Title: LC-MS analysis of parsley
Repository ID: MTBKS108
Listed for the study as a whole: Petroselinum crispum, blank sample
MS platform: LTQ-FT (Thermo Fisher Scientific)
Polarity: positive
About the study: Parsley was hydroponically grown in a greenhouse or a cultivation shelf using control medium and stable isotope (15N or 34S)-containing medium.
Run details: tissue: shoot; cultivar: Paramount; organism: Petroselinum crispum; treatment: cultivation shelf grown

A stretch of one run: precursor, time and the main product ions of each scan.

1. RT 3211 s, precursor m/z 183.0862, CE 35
129.0556   102 | 137.0624   57 | 141.9119   150 | 147.0261   550 | 164.9738   999

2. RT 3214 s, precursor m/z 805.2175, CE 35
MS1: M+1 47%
271.0801   782 | 433.1378   100 | 519.2172   999 | 557.3387   88

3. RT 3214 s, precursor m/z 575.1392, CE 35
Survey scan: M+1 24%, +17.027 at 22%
241.2038   166 | 395.1819   474 | 411.3033   172 | 413.1985   297 | 442.1804   183 | 530.5714   243 | 531.5429   356 | 543.5914   229 | 556.3297   620 | 557.2191   999

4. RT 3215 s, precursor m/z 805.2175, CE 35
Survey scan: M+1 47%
271.0510   794 | 272.0897   185 | 433.1133   96 | 519.2045   999 | 520.1946   325 | 557.2028   80

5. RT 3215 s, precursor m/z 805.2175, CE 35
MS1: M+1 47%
271.1095   905 | 272.1150   200 | 433.0255   77 | 475.2748   49 | 519.1795   999 | 520.2097   443 | 521.1595   68 | 559.3688   76

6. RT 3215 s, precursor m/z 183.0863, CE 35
128.9230   101 | 141.9079   151 | 147.0346   567 | 164.9814   999

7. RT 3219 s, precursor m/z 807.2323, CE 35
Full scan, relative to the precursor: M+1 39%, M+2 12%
271.0764   863 | 272.1404   45 | 433.1327   88 | 475.2390   40 | 519.1401   999 | 520.1770   96 | 559.2960   57

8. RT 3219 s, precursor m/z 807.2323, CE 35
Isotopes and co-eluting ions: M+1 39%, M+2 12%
271.0802   732 | 272.1011   43 | 433.0938   88 | 519.1605   999 | 520.1867   80 | 559.3201   55

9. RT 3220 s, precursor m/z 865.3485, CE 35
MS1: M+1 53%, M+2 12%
271.1647   999 | 433.2421   693 | 519.2377   243 | 577.3428   80 | 685.3144   125 | 703.4620   331 | 779.3234   123 | 820.6107   80 | 846.4025   76 | 847.3444   105

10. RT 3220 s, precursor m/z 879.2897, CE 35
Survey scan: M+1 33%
271.0439   639 | 433.1273   45 | 519.1459   999 | 543.3868   46 | 613.2639   145 | 631.2247   69 | 834.5107   53 | 860.5555   165 | 861.3520   568

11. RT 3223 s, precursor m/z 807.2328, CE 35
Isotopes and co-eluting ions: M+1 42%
271.1666   855 | 433.1183   104 | 519.1793   999 | 559.3834   49

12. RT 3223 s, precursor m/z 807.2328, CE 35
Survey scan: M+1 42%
271.1092   721 | 272.0963   53 | 433.1210   77 | 519.1655   999 | 520.2006   85 | 559.2324   68

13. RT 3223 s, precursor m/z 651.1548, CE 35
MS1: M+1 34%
271.0990   999 | 519.1426   633 | 565.2023   47

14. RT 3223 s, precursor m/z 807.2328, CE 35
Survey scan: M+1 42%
271.0660   764 | 272.0815   489 | 273.1677   76 | 433.0943   66 | 434.0959   80 | 519.1603   569 | 520.1743   999 | 521.1375   189 | 560.2767   66

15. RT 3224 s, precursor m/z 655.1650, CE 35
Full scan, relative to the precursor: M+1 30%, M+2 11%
207.1107   851 | 271.1133   106 | 272.1588   128 | 287.1277   999 | 329.1796   190 | 369.1032   907 | 479.3641   370 | 522.2291   117 | 636.3417   92 | 637.2139   199

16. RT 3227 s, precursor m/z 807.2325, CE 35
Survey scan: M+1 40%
271.0636   810 | 272.0592   135 | 433.1214   88 | 519.1545   999 | 520.1481   272 | 559.2964   76

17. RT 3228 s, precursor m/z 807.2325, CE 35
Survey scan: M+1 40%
271.0867   674 | 272.0719   487 | 433.1027   65 | 434.1807   77 | 519.1859   586 | 520.1904   999 | 521.2938   102 | 560.2739   65

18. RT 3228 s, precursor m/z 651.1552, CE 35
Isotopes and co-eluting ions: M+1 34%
271.0581   999 | 433.0909   47 | 519.2350   570 | 565.2151   47

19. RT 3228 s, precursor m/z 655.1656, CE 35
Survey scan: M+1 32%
207.0284   949 | 271.0553   171 | 272.1227   206 | 273.0893   185 | 287.1811   999 | 329.1252   251 | 369.0654   870 | 479.3265   502 | 522.2227   263 | 637.1617   336

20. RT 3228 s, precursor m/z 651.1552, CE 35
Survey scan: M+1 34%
271.0949   999 | 272.0860   124 | 433.0959   49 | 519.1237   632 | 520.2308   152 | 565.1124   51

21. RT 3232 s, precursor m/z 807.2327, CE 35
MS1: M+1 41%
271.1199   731 | 272.1367   449 | 433.1039   58 | 434.1443   66 | 519.1951   569 | 520.1752   999 | 521.3140   57 | 560.2697   74 | 722.3233   43

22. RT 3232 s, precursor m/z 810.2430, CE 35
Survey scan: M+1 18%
271.0637   771 | 272.0695   653 | 273.0876   329 | 274.0996   83 | 435.1523   73 | 519.2025   436 | 520.1796   686 | 521.1980   999 | 522.2558   404 | 561.2784   100

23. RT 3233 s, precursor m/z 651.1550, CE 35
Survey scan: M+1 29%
271.0972   999 | 272.1155   163 | 519.1348   666 | 520.1589   134 | 565.1470   53

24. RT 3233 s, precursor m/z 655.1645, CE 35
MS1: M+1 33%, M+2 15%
207.0580   820 | 271.1339   305 | 272.1330   329 | 287.1219   999 | 329.1581   340 | 369.0505   985 | 479.3143   381 | 521.2960   312 | 636.1880   335 | 637.2579   351

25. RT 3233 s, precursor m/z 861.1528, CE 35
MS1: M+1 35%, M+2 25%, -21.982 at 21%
313.0477   332 | 487.1993   376 | 498.1453   207 | 529.1448   378 | 573.0157   326 | 774.2216   953 | 775.2271   999 | 817.1285   401 | 842.4454   636 | 843.2778   731

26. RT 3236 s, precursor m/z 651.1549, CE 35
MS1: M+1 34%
271.0610   999 | 272.0719   133 | 519.2192   588 | 520.1537   139 | 565.1575   53

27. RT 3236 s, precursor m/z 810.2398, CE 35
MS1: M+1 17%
271.0718   730 | 272.0932   585 | 273.0845   275 | 434.1036   71 | 435.1287   67 | 519.1813   362 | 520.2234   656 | 521.1805   999 | 522.2205   136 | 561.2769   65

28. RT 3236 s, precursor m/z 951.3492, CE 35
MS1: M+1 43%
271.1361   385 | 519.1440   999 | 520.2659   97 | 549.0787   107 | 702.9177   128 | 918.7662   105 | 919.5866   102 | 932.8689   455 | 933.5117   881 | 935.7092   98

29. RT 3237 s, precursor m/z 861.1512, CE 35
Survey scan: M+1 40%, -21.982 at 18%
486.1064   310 | 487.0804   359 | 498.0912   428 | 529.0616   365 | 774.2421   737 | 775.2186   757 | 816.2108   299 | 817.2814   423 | 842.1379   510 | 843.1367   999

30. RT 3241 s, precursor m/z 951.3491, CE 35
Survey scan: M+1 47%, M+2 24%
271.1171   293 | 432.9215   65 | 519.2423   999 | 520.2327   68 | 703.3339   60 | 828.5681   60 | 865.6362   57 | 890.6027   51 | 932.4533   193 | 933.3275   547

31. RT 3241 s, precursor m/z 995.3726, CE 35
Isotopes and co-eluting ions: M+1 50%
433.2005   82 | 519.1709   999 | 747.4227   132 | 977.4099   52

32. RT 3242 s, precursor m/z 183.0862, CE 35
128.9279   117 | 141.8339   129 | 147.0519   588 | 164.9658   999

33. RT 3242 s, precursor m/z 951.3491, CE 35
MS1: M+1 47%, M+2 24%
271.1154   196 | 433.0095   51 | 519.1693   999 | 685.1533   72 | 933.1826   963 | 934.4868   42

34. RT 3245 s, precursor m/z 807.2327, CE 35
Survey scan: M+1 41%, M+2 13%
271.0894   879 | 433.2211   66 | 519.1329   999 | 559.2191   79

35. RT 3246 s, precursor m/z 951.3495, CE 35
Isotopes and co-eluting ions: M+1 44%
271.1570   163 | 420.1227   66 | 433.3042   55 | 519.1343   807 | 685.5207   105 | 697.7713   62 | 889.5370   65 | 919.5903   71 | 932.2392   279 | 933.1990   999

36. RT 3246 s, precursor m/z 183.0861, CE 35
129.0003   109 | 141.9243   130 | 146.9412   616 | 164.9635   999

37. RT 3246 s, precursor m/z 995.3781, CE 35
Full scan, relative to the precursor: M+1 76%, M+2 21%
349.2798   42 | 433.2171   62 | 519.2320   999 | 729.3533   48 | 747.4070   92 | 977.6038   60

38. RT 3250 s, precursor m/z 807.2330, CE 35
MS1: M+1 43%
271.0956   976 | 433.1245   63 | 519.1615   999 | 559.2806   95

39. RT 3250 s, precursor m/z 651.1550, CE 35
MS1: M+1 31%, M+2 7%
271.0843   999 | 433.1930   52 | 519.1292   601 | 565.2002   61 | 632.2409   43

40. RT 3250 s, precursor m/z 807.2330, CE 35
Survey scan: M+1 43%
271.0700   840 | 272.0501   57 | 433.1641   70 | 519.1710   999 | 520.1652   92 | 559.2863   97

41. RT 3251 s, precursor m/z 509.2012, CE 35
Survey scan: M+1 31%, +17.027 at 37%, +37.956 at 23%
289.1756   146 | 342.2159   142 | 444.4734   135 | 464.7408   150 | 465.3939   572 | 473.1703   414 | 489.3746   181 | 490.6761   421 | 491.4593   999 | 499.8166   180

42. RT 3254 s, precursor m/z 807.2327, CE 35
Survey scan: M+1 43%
271.0754   999 | 519.1253   770 | 559.2867   130

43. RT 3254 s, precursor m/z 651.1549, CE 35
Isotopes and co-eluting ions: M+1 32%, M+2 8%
271.0845   999 | 433.1704   49 | 519.1190   644 | 565.1187   67

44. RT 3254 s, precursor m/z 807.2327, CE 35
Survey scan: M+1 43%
271.0834   999 | 519.1080   921 | 520.1033   60 | 559.2466   162

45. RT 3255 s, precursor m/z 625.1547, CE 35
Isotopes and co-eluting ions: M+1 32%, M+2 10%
177.0983   257 | 287.1735   999 | 329.1682   382 | 339.0518   886 | 353.1571   44 | 395.2697   182 | 487.3536   43 | 505.1557   40 | 606.3599   129 | 607.2315   254

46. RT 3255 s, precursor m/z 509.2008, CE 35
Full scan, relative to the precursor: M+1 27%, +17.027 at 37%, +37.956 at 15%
289.0581   154 | 309.1606   154 | 347.1668   144 | 445.1144   171 | 449.4091   161 | 465.3381   535 | 490.1968   243 | 491.2482   999 | 492.3981   190 | 500.0065   145

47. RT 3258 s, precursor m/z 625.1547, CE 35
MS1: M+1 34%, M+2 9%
177.0830   271 | 287.1073   999 | 329.1090   330 | 339.1398   897 | 395.1990   102 | 487.2117   41 | 607.2966   181

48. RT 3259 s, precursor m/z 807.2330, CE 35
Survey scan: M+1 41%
271.1133   999 | 519.1187   888 | 520.2300   58 | 559.2794   206

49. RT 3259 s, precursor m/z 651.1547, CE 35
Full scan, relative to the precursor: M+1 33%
271.1059   999 | 433.1945   61 | 519.1638   597

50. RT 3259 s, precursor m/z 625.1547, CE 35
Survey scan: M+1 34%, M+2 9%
177.0626   280 | 287.0604   999 | 288.1174   76 | 329.1266   373 | 330.1115   61 | 339.0675   927 | 340.1591   75 | 395.2115   128 | 607.1521   246 | 608.1866   118

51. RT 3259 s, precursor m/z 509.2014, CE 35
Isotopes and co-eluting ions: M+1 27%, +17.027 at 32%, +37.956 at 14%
289.2052   187 | 347.0159   209 | 368.9518   191 | 410.2424   184 | 449.1182   183 | 465.2934   999 | 473.2922   233 | 479.2770   198 | 491.2710   874 | 492.0512   180

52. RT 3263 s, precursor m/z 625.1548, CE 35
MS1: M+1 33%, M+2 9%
176.9758   253 | 287.0844   999 | 329.1485   401 | 339.2071   817 | 395.1971   109 | 606.7487   90 | 607.3658   136

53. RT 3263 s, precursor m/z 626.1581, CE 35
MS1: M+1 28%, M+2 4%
177.0732   258 | 287.0505   999 | 288.0809   75 | 329.0994   397 | 330.1385   69 | 339.0904   896 | 340.1509   51 | 395.1632   120 | 607.1489   203 | 608.2930   67

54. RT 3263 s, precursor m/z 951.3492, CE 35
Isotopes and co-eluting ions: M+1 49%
271.1398   134 | 519.2293   736 | 685.3975   52 | 933.2615   999

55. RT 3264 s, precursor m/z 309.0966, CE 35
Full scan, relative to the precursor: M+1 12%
146.9321   999 | 164.9965   108 | 291.2447   189

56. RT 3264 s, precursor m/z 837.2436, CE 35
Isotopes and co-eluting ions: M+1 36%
258.1823   46 | 286.1215   98 | 301.1215   996 | 463.1162   113 | 505.1524   60 | 549.1702   999 | 589.2955   78

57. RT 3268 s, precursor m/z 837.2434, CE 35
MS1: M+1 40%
258.0678   56 | 286.0546   98 | 301.0768   999 | 463.1233   108 | 549.1326   922 | 589.2748   81

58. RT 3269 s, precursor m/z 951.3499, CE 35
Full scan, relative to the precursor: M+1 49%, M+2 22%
271.1026   326 | 519.1287   672 | 520.1790   116 | 641.4300   122 | 685.2831   242 | 770.5096   300 | 902.8462   120 | 914.9529   160 | 932.6315   422 | 933.3630   999

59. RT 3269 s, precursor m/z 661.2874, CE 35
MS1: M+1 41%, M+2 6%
345.2435   153 | 506.1858   198 | 538.1624   999 | 599.4715   137 | 611.1976   144 | 617.4459   245 | 625.3876   135 | 629.2849   710 | 642.7911   154 | 643.4681   968

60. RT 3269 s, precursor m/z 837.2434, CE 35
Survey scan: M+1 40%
258.0365   48 | 286.1016   103 | 301.1040   930 | 302.1299   69 | 463.1285   101 | 505.0891   42 | 549.1630   999 | 550.1423   134 | 589.2440   79

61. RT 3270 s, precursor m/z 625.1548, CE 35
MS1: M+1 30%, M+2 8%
177.0800   272 | 287.0681   999 | 288.0644   46 | 321.0693   42 | 329.1701   361 | 330.2467   45 | 339.0541   903 | 395.1083   137 | 607.1630   230 | 608.3408   93

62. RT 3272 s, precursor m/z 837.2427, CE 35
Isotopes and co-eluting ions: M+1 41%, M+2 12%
258.1812   50 | 286.0743   123 | 301.0850   999 | 463.1891   125 | 505.1732   44 | 549.1384   964 | 589.2618   62

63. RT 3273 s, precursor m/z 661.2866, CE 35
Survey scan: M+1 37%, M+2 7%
455.3165   108 | 506.1633   109 | 508.3252   168 | 538.1400   999 | 611.1578   266 | 617.3208   254 | 625.1771   113 | 629.2589   442 | 642.8610   750 | 643.5606   517

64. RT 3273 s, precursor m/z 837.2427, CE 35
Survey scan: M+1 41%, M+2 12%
258.0798   50 | 286.0925   105 | 301.1166   942 | 302.2203   69 | 463.1176   103 | 549.1436   999 | 550.1584   114 | 589.2392   78

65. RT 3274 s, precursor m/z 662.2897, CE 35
481.4543   100 | 510.4837   130 | 538.3336   682 | 539.3077   392 | 575.5516   129 | 611.4057   109 | 612.3430   617 | 630.4156   334 | 643.3102   677 | 644.3795   999

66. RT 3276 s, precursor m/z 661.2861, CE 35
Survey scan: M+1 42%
395.3893   90 | 499.4391   106 | 521.8914   101 | 538.1324   957 | 599.4928   96 | 611.4420   425 | 629.3740   515 | 637.0192   159 | 643.1441   999 | 643.8370   267

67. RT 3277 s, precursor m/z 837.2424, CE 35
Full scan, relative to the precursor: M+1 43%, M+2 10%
258.0860   58 | 286.0402   91 | 301.1191   894 | 302.1324   46 | 463.1456   106 | 505.2069   40 | 549.1441   999 | 550.1687   66 | 589.2933   90

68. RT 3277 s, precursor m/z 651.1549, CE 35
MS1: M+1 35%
271.1081   999 | 272.0821   142 | 433.1010   45 | 519.1461   596 | 520.1434   152 | 565.0425   46

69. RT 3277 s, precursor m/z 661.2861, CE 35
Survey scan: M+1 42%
538.1373   695 | 539.2138   999 | 611.6294   212 | 612.4606   343 | 618.2308   257 | 626.1583   265 | 629.2603   344 | 630.4015   828 | 644.0143   799 | 645.1688   182

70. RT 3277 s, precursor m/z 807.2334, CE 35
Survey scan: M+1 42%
271.1230   937 | 433.2081   51 | 519.1662   999 | 559.2963   125 | 789.1769   44

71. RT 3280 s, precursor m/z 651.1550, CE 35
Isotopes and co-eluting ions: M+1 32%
271.0674   999 | 433.2081   48 | 519.1696   593 | 565.2000   49

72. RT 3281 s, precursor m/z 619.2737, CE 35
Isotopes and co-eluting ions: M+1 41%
228.1576   223 | 258.1442   184 | 273.1725   802 | 299.2033   261 | 308.0588   195 | 315.2034   317 | 317.1075   440 | 583.4052   341 | 600.6120   177 | 601.3182   999

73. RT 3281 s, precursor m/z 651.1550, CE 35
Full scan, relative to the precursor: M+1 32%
271.0530   999 | 272.1446   143 | 433.1362   41 | 519.1271   633 | 520.2083   159 | 565.1081   53

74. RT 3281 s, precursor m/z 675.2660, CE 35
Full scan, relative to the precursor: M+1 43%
643.3383   999 | 657.4090   141

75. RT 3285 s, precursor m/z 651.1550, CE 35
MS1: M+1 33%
271.0965   999 | 433.2488   53 | 519.1463   563 | 565.0672   46

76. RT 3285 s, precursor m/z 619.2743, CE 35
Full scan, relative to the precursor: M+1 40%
228.1802   197 | 258.1693   200 | 273.1631   675 | 299.2468   259 | 303.1793   137 | 308.1660   178 | 315.1755   348 | 317.1068   440 | 583.4232   327 | 601.2330   999

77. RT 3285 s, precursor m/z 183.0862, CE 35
128.9983   122 | 141.8635   123 | 146.9829   586 | 165.0002   999

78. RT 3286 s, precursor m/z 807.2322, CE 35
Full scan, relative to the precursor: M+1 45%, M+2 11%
253.1703   46 | 271.1419   999 | 289.1161   116 | 433.1447   81 | 519.1824   886 | 559.3294   144 | 788.5463   42

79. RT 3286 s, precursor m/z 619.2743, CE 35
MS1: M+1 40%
228.1033   192 | 243.2649   125 | 258.2457   179 | 273.1839   730 | 299.1224   227 | 315.1907   364 | 317.1357   477 | 583.3268   288 | 601.2545   999 | 602.4230   354

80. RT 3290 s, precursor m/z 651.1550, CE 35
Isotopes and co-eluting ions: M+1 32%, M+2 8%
271.0654   999 | 433.2062   43 | 519.1972   556 | 565.0649   58

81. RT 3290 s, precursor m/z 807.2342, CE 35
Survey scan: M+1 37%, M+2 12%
253.1674   71 | 271.1160   999 | 289.1127   230 | 433.1344   100 | 519.1106   977 | 559.2778   149 | 789.3095   53

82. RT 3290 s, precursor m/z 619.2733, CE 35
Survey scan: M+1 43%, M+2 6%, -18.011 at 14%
228.1790   203 | 258.0786   199 | 273.1718   731 | 299.1662   280 | 308.1008   315 | 315.2083   407 | 317.1733   414 | 583.2912   335 | 600.4661   167 | 601.3419   999

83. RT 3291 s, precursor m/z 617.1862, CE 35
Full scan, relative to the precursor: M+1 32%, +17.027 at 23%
366.2957   68 | 451.3175   57 | 469.3682   999 | 470.4356   278 | 573.4534   41 | 581.3836   51 | 598.3583   181 | 599.3706   454

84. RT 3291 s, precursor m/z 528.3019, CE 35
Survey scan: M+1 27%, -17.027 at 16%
198.9979   202 | 216.7702   999 | 347.3121   210 | 365.3079   118 | 377.6576   322 | 484.4930   82 | 492.3984   74 | 509.5613   160 | 510.2303   458 | 518.8647   107

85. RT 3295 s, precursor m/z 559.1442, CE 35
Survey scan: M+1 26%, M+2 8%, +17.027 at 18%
293.2639   176 | 396.1669   221 | 434.2570   414 | 466.9453   260 | 472.9363   177 | 477.2691   252 | 515.4344   333 | 523.0336   205 | 540.2006   511 | 541.3301   999

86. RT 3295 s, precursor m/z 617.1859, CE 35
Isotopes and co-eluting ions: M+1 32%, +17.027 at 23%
366.2761   56 | 451.2495   81 | 469.3408   999 | 470.3564   198 | 598.3219   142 | 599.4124   278

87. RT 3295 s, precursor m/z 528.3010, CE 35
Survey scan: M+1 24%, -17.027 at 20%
198.9532   205 | 217.0145   953 | 347.3978   999 | 377.7595   258 | 378.7811   873 | 484.2438   355 | 496.3019   300 | 498.3875   208 | 509.4859   353 | 510.4329   736

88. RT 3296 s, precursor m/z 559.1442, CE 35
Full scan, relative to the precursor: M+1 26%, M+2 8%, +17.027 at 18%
271.1635   512 | 379.1321   290 | 397.2332   388 | 434.0917   324 | 493.8984   348 | 515.3698   999 | 535.2172   365 | 541.1645   888 | 542.1199   411 | 542.7853   349

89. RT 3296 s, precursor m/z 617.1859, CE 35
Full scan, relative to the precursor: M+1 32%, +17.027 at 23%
308.1652   108 | 315.2437   219 | 469.3821   244 | 470.3405   621 | 471.4078   305 | 573.4426   101 | 581.6517   108 | 589.2322   101 | 599.3349   999 | 600.3465   394

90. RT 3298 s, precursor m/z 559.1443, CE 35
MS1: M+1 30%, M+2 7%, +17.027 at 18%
310.2835   401 | 345.3983   266 | 395.2698   296 | 397.4736   193 | 434.4782   258 | 477.3345   195 | 481.4692   202 | 515.5375   462 | 540.2328   999 | 541.3218   747

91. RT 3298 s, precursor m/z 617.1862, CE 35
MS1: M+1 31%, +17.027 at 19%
315.1231   53 | 366.2186   67 | 451.3271   75 | 454.4340   43 | 469.3169   999 | 470.3668   215 | 572.5612   50 | 598.2767   166 | 599.3693   300

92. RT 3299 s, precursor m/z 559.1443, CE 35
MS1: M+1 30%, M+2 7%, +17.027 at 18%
271.1331   321 | 310.8160   334 | 434.2124   429 | 472.0735   247 | 518.4565   289 | 523.3454   299 | 531.4734   302 | 541.3450   999 | 542.2952   679 | 550.5142   362

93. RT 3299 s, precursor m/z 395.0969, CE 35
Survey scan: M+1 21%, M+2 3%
119.0260   52 | 146.9659   999 | 165.0974   58 | 291.0653   145 | 377.1460   111

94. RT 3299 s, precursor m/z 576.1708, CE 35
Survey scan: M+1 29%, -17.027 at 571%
315.0436   89 | 377.8975   61 | 395.1429   999 | 455.3952   79 | 468.1572   67 | 498.2853   77 | 539.5611   177 | 557.2874   304 | 558.4296   820 | 559.1617   249

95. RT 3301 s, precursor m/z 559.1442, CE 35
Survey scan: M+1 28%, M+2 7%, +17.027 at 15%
311.3109   306 | 419.6975   335 | 434.3259   586 | 505.2914   366 | 512.2134   365 | 522.1515   403 | 523.5232   317 | 527.2813   367 | 540.4467   968 | 541.1266   999

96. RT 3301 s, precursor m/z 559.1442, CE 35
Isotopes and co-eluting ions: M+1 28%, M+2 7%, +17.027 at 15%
271.2006   247 | 311.1772   298 | 395.0785   261 | 396.0128   393 | 413.2391   259 | 434.3686   275 | 515.2637   367 | 523.0616   254 | 541.3409   999 | 542.2493   805

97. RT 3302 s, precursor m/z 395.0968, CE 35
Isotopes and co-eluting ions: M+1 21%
118.9876   41 | 146.9888   999 | 165.0869   40 | 291.1215   115 | 377.1896   131

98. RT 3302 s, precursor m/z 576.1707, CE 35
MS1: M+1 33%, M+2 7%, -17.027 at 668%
345.0417   68 | 395.1550   999 | 454.8109   105 | 515.5969   67 | 530.4692   98 | 531.3558   66 | 539.3065   86 | 544.5081   68 | 557.3492   222 | 558.5549   510

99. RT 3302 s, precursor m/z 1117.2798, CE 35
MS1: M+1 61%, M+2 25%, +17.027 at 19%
585.4156   322 | 599.3567   318 | 614.2308   408 | 617.0632   999 | 712.2932   468 | 792.5208   349 | 823.5332   407 | 837.2401   439 | 912.1918   402 | 1001.3359   572

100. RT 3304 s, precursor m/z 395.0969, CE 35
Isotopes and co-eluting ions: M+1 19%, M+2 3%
119.0359   45 | 146.9634   999 | 165.0324   56 | 291.1491   137 | 377.2413   116

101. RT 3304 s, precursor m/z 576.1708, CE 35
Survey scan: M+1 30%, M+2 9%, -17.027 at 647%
395.1342   999 | 557.3296   82 | 558.5910   494

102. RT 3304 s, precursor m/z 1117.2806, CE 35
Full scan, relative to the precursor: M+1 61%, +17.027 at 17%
567.6227   631 | 587.1527   320 | 617.3755   897 | 624.4376   674 | 696.3904   511 | 799.6093   253 | 816.6584   722 | 1067.5042   662 | 1099.6978   999 | 1100.7900   443

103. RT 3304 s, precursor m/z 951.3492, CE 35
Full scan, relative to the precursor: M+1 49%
271.0660   315 | 433.0982   52 | 519.1296   999 | 685.3709   40 | 703.2368   75 | 933.4255   73

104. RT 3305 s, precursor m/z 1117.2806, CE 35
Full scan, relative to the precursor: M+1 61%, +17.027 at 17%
514.3149   246 | 552.4600   203 | 585.1252   276 | 592.1945   359 | 600.2555   468 | 617.3601   999 | 1073.5227   227 | 1084.7135   695 | 1085.4615   222 | 1099.3567   244

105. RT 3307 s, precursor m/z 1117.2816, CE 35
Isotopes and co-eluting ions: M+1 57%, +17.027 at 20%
617.3541   999 | 688.2610   174 | 832.9738   430 | 835.1089   295 | 937.0155   158 | 953.7192   137 | 1072.7726   386 | 1080.3000   182 | 1081.0784   128 | 1098.4424   517

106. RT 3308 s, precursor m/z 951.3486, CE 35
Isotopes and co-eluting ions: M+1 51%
271.0240   330 | 433.1600   56 | 519.1337   999 | 685.3840   51 | 703.4485   67 | 933.4426   81

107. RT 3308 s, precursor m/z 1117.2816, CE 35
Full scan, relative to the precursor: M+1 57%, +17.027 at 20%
599.3635   999 | 600.4395   205 | 617.1827   733 | 618.4573   441 | 668.3267   354 | 729.0105   266 | 790.1577   510 | 802.2090   228 | 938.6108   300 | 1099.8425   674

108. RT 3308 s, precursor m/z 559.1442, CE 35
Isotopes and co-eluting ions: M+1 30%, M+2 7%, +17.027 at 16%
301.2975   492 | 312.8235   220 | 395.0629   452 | 397.1885   226 | 399.3521   168 | 407.3950   176 | 470.7651   159 | 505.3265   162 | 517.2551   593 | 543.1329   999

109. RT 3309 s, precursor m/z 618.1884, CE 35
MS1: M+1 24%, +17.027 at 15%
271.2392   127 | 297.2669   193 | 303.2343   181 | 315.2509   909 | 316.2421   145 | 453.3418   121 | 471.3237   464 | 573.3075   141 | 599.2927   999 | 600.4467   303

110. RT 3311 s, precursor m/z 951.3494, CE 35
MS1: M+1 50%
271.0820   308 | 433.1618   69 | 519.1435   999 | 685.4888   50 | 703.3592   76 | 933.4856   66

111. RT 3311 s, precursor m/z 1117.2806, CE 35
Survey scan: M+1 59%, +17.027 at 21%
476.1898   613 | 520.0157   506 | 521.6747   493 | 599.3093   637 | 616.6571   491 | 617.4269   926 | 832.4498   624 | 834.5247   626 | 955.6311   528 | 1078.3569   999

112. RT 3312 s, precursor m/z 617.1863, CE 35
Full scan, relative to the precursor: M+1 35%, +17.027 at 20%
271.2418   116 | 299.2667   101 | 303.2211   137 | 315.2071   734 | 316.2266   108 | 453.2626   221 | 471.3088   999 | 573.3586   128 | 599.3594   805 | 600.3634   231

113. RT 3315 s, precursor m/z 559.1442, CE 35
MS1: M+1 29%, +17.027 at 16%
395.2136   939 | 396.0071   404 | 397.2681   296 | 475.0544   200 | 478.0169   300 | 480.0231   294 | 517.2993   375 | 529.6474   236 | 542.7101   390 | 543.4046   999

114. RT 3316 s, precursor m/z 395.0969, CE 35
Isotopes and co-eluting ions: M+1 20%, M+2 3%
119.0233   54 | 146.9563   999 | 147.9759   563 | 165.0048   40 | 291.0760   73 | 292.1103   120 | 377.1823   78 | 378.2374   164

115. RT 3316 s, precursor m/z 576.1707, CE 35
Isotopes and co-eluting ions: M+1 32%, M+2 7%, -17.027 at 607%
271.1344   95 | 395.0370   999 | 396.2117   681 | 489.4230   66 | 531.4103   87 | 540.4985   88 | 549.6693   70 | 558.5161   842 | 559.4775   409 | 568.3544   70

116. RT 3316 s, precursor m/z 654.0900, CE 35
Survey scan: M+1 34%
271.0898   984 | 272.0517   623 | 273.1620   621 | 477.2327   92 | 519.0932   205 | 520.1033   262 | 521.1172   999 | 522.2078   153 | 608.0641   156 | 635.1436   79

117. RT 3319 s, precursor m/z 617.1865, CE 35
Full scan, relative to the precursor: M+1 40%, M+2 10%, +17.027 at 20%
303.0927   103 | 315.2276   225 | 398.1441   102 | 452.9073   135 | 469.4108   137 | 572.4823   154 | 573.4857   184 | 581.4525   107 | 598.4079   649 | 599.3588   999

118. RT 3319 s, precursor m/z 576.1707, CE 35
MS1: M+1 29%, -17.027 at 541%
395.0825   999 | 396.1403   213 | 477.3820   50 | 505.9279   77 | 533.4731   91 | 540.4101   100 | 549.4933   57 | 558.4042   800 | 559.4175   395 | 560.1803   60
